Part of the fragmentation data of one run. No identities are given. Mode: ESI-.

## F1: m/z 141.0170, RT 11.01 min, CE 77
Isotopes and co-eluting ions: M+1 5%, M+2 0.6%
No.,m/z,rel. int.
1,59.0139,100.0

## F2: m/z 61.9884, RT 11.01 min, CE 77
No.,m/z,rel. int.
1,45.9935,7.5
2,61.9885,100.0

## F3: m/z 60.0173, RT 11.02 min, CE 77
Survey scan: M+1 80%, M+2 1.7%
No.,m/z,rel. int.
1,60.0173,100.0

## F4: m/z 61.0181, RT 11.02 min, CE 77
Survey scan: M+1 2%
No.,m/z,rel. int.
1,61.0182,100.0

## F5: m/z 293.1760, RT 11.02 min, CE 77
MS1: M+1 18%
No.,m/z,rel. int.
1,170.0562,9.8
2,192.1151,12.0
3,220.1487,52.7
4,221.1552,100.0
5,236.1054,66.8
6,274.8819,13.4

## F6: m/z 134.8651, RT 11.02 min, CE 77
No.,m/z,rel. int.
1,52.1830,3.6
2,70.6147,4.1
3,99.9258,19.8
4,109.7261,4.2
5,129.6920,3.6
6,134.8658,100.0

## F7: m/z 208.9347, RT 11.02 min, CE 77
No.,m/z,rel. int.
1,46.7695,81.5
2,49.4039,72.3
3,53.1082,69.0
4,57.3992,84.0
5,64.0814,69.9
6,67.1673,80.3
7,76.3950,100.0

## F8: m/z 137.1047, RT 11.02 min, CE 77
No.,m/z,rel. int.
1,55.9564,10.8
2,94.9810,16.9
3,99.9263,24.2
4,102.0521,11.0
5,109.8854,11.3
6,137.1046,100.0

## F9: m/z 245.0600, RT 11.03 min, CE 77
No.,m/z,rel. int.
1,61.9886,59.4
2,88.0407,34.1
3,129.1035,51.4
4,160.0828,100.0
5,201.1258,34.4
6,217.8723,25.8

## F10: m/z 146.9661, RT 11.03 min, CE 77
No.,m/z,rel. int.
1,45.9935,3.2
2,61.9885,100.0
3,146.9662,1.2

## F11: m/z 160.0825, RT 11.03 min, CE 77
No.,m/z,rel. int.
1,70.0404,10.3
2,74.0161,11.3
3,84.0516,7.2
4,85.0594,10.3
5,98.0625,41.6
6,113.0739,7.0
7,114.1116,6.1
8,115.0891,15.7
9,117.9290,9.5
10,121.1253,6.7
11,143.0559,37.2
12,160.0826,100.0

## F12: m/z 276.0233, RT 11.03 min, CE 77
No.,m/z,rel. int.
1,98.0627,35.8
2,112.9567,27.2
3,168.9937,82.0
4,171.0086,100.0
5,185.0247,40.9
6,187.0040,27.1
7,197.0007,37.1
8,226.9974,29.6
9,229.0153,49.6

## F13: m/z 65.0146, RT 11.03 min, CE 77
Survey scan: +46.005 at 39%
No.,m/z,rel. int.
1,50.8286,5.4
2,65.0146,100.0

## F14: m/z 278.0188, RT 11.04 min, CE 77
No.,m/z,rel. int.
1,61.9889,49.9
2,69.6998,47.2
3,100.7414,55.4
4,103.7799,45.1
5,170.9891,70.5
6,173.0040,100.0

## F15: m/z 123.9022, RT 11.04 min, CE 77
No.,m/z,rel. int.
1,83.2498,9.7
2,83.7431,9.4
3,123.9022,100.0

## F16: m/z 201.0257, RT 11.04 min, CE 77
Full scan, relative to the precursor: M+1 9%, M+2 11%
No.,m/z,rel. int.
1,55.9675,2.7
2,59.0139,100.0
3,157.0360,7.9
4,201.0266,10.3

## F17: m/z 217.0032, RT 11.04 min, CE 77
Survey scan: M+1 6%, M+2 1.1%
No.,m/z,rel. int.
1,59.0139,100.0
2,107.1449,4.0
3,174.9928,26.7
4,188.0323,4.9
5,217.0037,6.2

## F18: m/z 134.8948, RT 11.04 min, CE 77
No.,m/z,rel. int.
1,90.0400,2.0
2,99.9259,15.8
3,134.8948,100.0

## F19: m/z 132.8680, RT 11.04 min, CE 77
No.,m/z,rel. int.
1,42.4114,3.7
2,83.2363,3.8
3,110.8012,3.5
4,132.8681,100.0

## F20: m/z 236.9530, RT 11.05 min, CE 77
No.,m/z,rel. int.
1,59.0138,6.3
2,99.9258,38.0
3,100.9336,6.6
4,116.9287,100.0

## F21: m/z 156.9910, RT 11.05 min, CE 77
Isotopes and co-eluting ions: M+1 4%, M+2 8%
No.,m/z,rel. int.
1,54.9561,5.4
2,59.0139,100.0
3,103.3513,5.1
4,114.8051,5.4

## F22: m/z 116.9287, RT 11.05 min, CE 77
No.,m/z,rel. int.
1,56.9182,2.1
2,73.0294,3.0
3,99.9259,29.0
4,116.9288,100.0

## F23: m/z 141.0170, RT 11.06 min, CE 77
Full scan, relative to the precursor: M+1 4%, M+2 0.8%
No.,m/z,rel. int.
1,59.0139,100.0

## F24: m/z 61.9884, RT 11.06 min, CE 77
No.,m/z,rel. int.
1,45.9935,8.0
2,61.9885,100.0

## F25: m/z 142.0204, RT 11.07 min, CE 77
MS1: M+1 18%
No.,m/z,rel. int.
1,49.9073,11.0
2,52.6112,13.2
3,59.0139,97.5
4,60.0173,100.0
5,103.3084,12.5

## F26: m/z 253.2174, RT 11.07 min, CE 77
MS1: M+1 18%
No.,m/z,rel. int.
1,209.1565,23.8
2,209.2665,20.4
3,230.1924,19.8
4,234.1964,19.1
5,253.2155,100.0

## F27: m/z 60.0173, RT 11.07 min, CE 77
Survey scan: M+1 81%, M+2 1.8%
No.,m/z,rel. int.
1,60.0173,100.0

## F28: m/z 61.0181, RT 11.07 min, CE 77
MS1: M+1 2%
No.,m/z,rel. int.
1,56.0219,0.6
2,61.0182,100.0

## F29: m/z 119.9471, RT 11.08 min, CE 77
No.,m/z,rel. int.
1,40.6447,8.3
2,59.1703,9.0
3,61.9884,100.0

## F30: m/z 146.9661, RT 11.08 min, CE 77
No.,m/z,rel. int.
1,45.9935,4.1
2,61.9884,100.0
3,146.9664,1.3

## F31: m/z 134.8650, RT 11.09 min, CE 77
No.,m/z,rel. int.
1,50.0397,3.5
2,99.9258,33.2
3,134.8659,100.0

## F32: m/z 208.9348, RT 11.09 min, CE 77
No.,m/z,rel. int.
1,50.0485,100.0
2,52.9785,73.5
3,71.9427,75.7
4,72.8879,76.6
5,82.9087,76.8
6,92.0421,78.5
7,99.0870,97.7
8,101.0173,92.0
9,144.9154,87.4
10,146.0163,77.2
11,154.8104,78.6
12,157.8321,73.9
13,172.8137,79.1
14,173.0385,75.3

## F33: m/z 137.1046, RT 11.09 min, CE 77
No.,m/z,rel. int.
1,94.9808,17.8
2,99.9262,22.4
3,137.1050,100.0

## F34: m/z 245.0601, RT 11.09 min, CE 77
No.,m/z,rel. int.
1,61.9886,86.9
2,105.1242,32.7
3,116.8625,36.8
4,160.0826,100.0

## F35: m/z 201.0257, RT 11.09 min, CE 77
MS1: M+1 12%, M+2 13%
No.,m/z,rel. int.
1,59.0139,100.0
2,157.0360,7.9
3,201.0261,8.5

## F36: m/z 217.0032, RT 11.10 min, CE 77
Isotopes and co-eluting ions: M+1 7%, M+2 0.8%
No.,m/z,rel. int.
1,59.0139,100.0
2,104.0240,4.2
3,174.9926,30.3
4,217.0036,8.0

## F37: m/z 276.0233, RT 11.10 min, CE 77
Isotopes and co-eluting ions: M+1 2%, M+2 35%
No.,m/z,rel. int.
1,78.0202,21.2
2,104.1109,20.5
3,112.9566,32.3
4,168.9941,92.8
5,171.0085,100.0
6,185.0244,55.6
7,197.0005,29.2
8,215.8992,21.0
9,227.0023,27.8
10,229.0142,38.6
11,239.0045,19.1

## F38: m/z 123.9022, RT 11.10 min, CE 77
No.,m/z,rel. int.
1,66.2699,8.1
2,71.0700,8.8
3,123.9021,100.0

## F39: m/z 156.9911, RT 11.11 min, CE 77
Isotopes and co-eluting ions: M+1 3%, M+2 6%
No.,m/z,rel. int.
1,57.9870,5.4
2,59.0139,100.0

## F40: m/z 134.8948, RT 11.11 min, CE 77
No.,m/z,rel. int.
1,49.0621,1.9
2,52.0246,2.1
3,62.0934,1.8
4,63.0379,1.8
5,78.0991,2.1
6,83.1121,1.8
7,90.8847,1.8
8,99.9258,10.9
9,134.8949,100.0

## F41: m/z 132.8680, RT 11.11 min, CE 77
No.,m/z,rel. int.
1,86.0885,3.8
2,93.9041,4.4
3,132.8681,100.0

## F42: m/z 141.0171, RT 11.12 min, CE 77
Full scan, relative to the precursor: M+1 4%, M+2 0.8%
No.,m/z,rel. int.
1,59.0139,100.0

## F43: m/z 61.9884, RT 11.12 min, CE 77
No.,m/z,rel. int.
1,45.9935,7.7
2,61.9885,100.0

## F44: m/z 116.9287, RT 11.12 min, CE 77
No.,m/z,rel. int.
1,45.1833,1.8
2,57.3968,1.8
3,73.0296,2.5
4,99.9259,33.1
5,116.9287,100.0

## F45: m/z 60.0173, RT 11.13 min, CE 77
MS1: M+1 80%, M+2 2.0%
No.,m/z,rel. int.
1,60.0173,100.0

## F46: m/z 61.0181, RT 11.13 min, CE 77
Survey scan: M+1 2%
No.,m/z,rel. int.
1,61.0182,100.0

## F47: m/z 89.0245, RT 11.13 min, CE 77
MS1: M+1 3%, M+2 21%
No.,m/z,rel. int.
1,43.0191,37.2
2,89.0246,100.0

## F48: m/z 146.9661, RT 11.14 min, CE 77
No.,m/z,rel. int.
1,45.9935,3.7
2,61.9884,100.0

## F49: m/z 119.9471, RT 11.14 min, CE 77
No.,m/z,rel. int.
1,47.2824,9.4
2,56.7721,9.3
3,61.9885,100.0
4,62.4145,9.7
5,66.8722,10.0
6,72.1972,9.0
7,109.6701,10.2

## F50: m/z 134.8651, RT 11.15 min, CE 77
No.,m/z,rel. int.
1,99.9260,38.5
2,126.8361,5.7
3,134.8660,100.0

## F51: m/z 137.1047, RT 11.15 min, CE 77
No.,m/z,rel. int.
1,94.9804,12.5
2,97.1248,10.4
3,99.9261,24.2
4,137.1045,100.0

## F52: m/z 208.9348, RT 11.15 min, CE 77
No.,m/z,rel. int.
1,50.1023,87.7
2,53.2939,100.0
3,65.5832,88.8
4,178.9101,82.9

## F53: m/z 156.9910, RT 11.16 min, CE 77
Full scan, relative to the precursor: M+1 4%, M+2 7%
No.,m/z,rel. int.
1,45.1647,5.5
2,45.3879,6.1
3,46.5902,5.5
4,49.5312,5.5
5,51.4211,5.6
6,59.0139,100.0
7,95.7198,6.4
8,99.6990,5.2
9,101.9203,5.7

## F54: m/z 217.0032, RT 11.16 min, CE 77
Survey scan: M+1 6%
No.,m/z,rel. int.
1,59.0139,100.0
2,174.9923,30.0
3,217.0040,10.2

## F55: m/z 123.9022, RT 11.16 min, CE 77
No.,m/z,rel. int.
1,40.6167,7.1
2,41.1732,7.1
3,54.2514,7.4
4,66.5284,7.9
5,85.9350,7.3
6,93.6796,6.8
7,106.9142,9.5
8,111.1954,7.3
9,123.9025,100.0

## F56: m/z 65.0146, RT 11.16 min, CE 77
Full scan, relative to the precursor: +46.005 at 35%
No.,m/z,rel. int.
1,40.7562,6.3
2,65.0147,100.0

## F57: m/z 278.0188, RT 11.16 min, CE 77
No.,m/z,rel. int.
1,70.0239,56.8
2,101.1276,54.9
3,170.9881,100.0
4,173.0042,73.8

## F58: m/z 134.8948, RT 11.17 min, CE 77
No.,m/z,rel. int.
1,72.0837,1.6
2,99.9262,11.8
3,134.8949,100.0

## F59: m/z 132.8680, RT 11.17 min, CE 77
No.,m/z,rel. int.
1,87.9711,5.6
2,115.0029,6.5
3,132.8681,100.0

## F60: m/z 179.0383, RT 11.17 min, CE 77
No.,m/z,rel. int.
1,41.4806,100.0
2,53.0905,75.3
3,55.5173,73.0
4,107.8644,82.3
5,110.8334,79.5
6,156.8980,87.6

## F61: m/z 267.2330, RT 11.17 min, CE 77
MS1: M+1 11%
No.,m/z,rel. int.
1,74.9565,19.5
2,86.9512,20.4
3,89.9398,20.1
4,143.9949,19.0
5,267.2310,100.0

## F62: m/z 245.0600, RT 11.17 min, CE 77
No.,m/z,rel. int.
1,61.9886,50.2
2,116.0720,15.4
3,143.0559,14.8
4,160.0824,100.0
5,175.9859,14.9

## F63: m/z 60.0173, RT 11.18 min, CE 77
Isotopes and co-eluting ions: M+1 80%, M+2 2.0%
No.,m/z,rel. int.
1,60.0173,100.0

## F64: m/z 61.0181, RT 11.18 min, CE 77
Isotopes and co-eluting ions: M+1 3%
No.,m/z,rel. int.
1,61.0182,100.0

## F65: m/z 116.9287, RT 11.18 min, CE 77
No.,m/z,rel. int.
1,52.0771,2.2
2,73.0296,4.8
3,99.9259,36.0
4,116.9287,100.0

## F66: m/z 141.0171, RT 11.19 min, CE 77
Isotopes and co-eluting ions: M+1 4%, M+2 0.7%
No.,m/z,rel. int.
1,59.0139,100.0

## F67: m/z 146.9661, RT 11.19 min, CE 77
No.,m/z,rel. int.
1,45.9936,3.6
2,61.9885,100.0
3,123.9841,1.0

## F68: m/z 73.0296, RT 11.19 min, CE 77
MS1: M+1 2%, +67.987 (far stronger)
No.,m/z,rel. int.
1,55.5437,5.8
2,73.0296,100.0

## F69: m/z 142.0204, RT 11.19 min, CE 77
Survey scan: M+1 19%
No.,m/z,rel. int.
1,59.0139,100.0
2,60.0173,97.0
3,61.9932,14.3
4,108.3440,12.4

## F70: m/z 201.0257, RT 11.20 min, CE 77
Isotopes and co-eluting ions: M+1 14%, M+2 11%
No.,m/z,rel. int.
1,57.9140,3.1
2,59.0139,100.0
3,92.0399,3.5
4,157.0367,4.4
5,201.0250,5.3

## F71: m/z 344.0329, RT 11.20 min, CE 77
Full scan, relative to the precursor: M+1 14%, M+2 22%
No.,m/z,rel. int.
1,128.0354,73.0
2,165.9902,83.7
3,197.0332,100.0
4,344.0327,55.8

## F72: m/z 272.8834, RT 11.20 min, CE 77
No.,m/z,rel. int.
1,99.9261,29.3
2,116.9287,100.0
3,144.1739,8.2
4,150.8645,9.3

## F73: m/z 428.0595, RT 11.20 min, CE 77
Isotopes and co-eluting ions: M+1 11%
No.,m/z,rel. int.
1,78.9591,100.0
2,84.0958,10.0
3,96.9697,15.2
4,134.0482,24.0
5,346.0555,15.6

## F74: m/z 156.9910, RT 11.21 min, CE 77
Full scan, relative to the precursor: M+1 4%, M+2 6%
No.,m/z,rel. int.
1,59.0140,100.0

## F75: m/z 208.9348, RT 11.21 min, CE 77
No.,m/z,rel. int.
1,48.5869,90.0
2,49.3814,100.0
3,56.3433,98.5
4,122.5436,95.1
5,132.2332,92.4

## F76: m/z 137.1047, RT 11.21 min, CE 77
No.,m/z,rel. int.
1,55.0412,9.4
2,55.9363,10.2
3,80.0820,12.6
4,99.9259,45.6
5,117.9728,11.4
6,137.1049,100.0

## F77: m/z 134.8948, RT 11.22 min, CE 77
No.,m/z,rel. int.
1,89.0310,1.0
2,99.9260,14.9
3,134.8949,100.0

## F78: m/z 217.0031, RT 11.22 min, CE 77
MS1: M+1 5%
No.,m/z,rel. int.
1,54.9478,4.2
2,59.0139,100.0
3,94.0855,4.3
4,174.9921,22.1
5,217.0032,7.4

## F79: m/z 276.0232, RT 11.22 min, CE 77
No.,m/z,rel. int.
1,111.9493,32.1
2,142.9271,27.1
3,168.9938,91.4
4,171.0094,100.0
5,185.0243,34.7
6,196.9989,43.3
7,229.0145,46.5

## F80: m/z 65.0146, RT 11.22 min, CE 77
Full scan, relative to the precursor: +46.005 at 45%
No.,m/z,rel. int.
1,65.0146,100.0

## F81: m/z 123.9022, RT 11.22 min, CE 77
No.,m/z,rel. int.
1,40.0779,11.6
2,43.1483,10.9
3,50.3292,11.7
4,53.7031,9.9
5,57.8505,9.3
6,121.0846,9.0
7,123.9020,100.0

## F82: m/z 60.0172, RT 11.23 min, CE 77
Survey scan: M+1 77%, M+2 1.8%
No.,m/z,rel. int.
1,59.0138,0.6
2,60.0173,100.0

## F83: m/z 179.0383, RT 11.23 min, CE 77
No.,m/z,rel. int.
1,52.7381,52.3
2,109.0408,100.0

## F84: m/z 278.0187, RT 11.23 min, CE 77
No.,m/z,rel. int.
1,58.7285,58.7
2,106.7403,63.7
3,121.2390,72.2
4,135.3410,63.0
5,148.7500,81.1
6,173.0045,100.0
7,228.9940,71.1

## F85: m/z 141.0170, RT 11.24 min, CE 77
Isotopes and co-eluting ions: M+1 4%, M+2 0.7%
No.,m/z,rel. int.
1,59.0139,100.0
2,141.0173,1.1

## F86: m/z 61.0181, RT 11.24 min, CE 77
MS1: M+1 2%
No.,m/z,rel. int.
1,61.0181,100.0

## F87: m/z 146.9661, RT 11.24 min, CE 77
No.,m/z,rel. int.
1,43.9432,3.1
2,45.9937,4.1
3,61.9885,100.0
4,82.9584,3.9

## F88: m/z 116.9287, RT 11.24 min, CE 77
No.,m/z,rel. int.
1,46.9949,2.2
2,73.0295,5.4
3,99.9259,38.9
4,116.9287,100.0

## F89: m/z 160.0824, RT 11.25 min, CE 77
No.,m/z,rel. int.
1,85.0595,14.1
2,86.9915,22.9
3,98.0627,57.9
4,112.0716,10.7
5,115.0894,17.5
6,116.9289,16.0
7,143.0564,36.0
8,160.0825,100.0

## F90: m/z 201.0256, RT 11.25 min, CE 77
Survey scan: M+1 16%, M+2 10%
No.,m/z,rel. int.
1,59.0139,100.0
2,63.9719,3.3
3,157.0358,9.2
4,183.1200,3.2
5,201.0264,8.7

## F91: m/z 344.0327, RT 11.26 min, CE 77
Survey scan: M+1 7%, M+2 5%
No.,m/z,rel. int.
1,128.0356,99.5
2,165.9920,45.7
3,183.0182,83.3
4,197.0340,82.0
5,237.0283,51.6
6,254.0549,72.9
7,266.0541,56.4
8,310.0459,71.0
9,344.0346,100.0

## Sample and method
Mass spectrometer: Thermo Orbitrap Exploris 240
Preparation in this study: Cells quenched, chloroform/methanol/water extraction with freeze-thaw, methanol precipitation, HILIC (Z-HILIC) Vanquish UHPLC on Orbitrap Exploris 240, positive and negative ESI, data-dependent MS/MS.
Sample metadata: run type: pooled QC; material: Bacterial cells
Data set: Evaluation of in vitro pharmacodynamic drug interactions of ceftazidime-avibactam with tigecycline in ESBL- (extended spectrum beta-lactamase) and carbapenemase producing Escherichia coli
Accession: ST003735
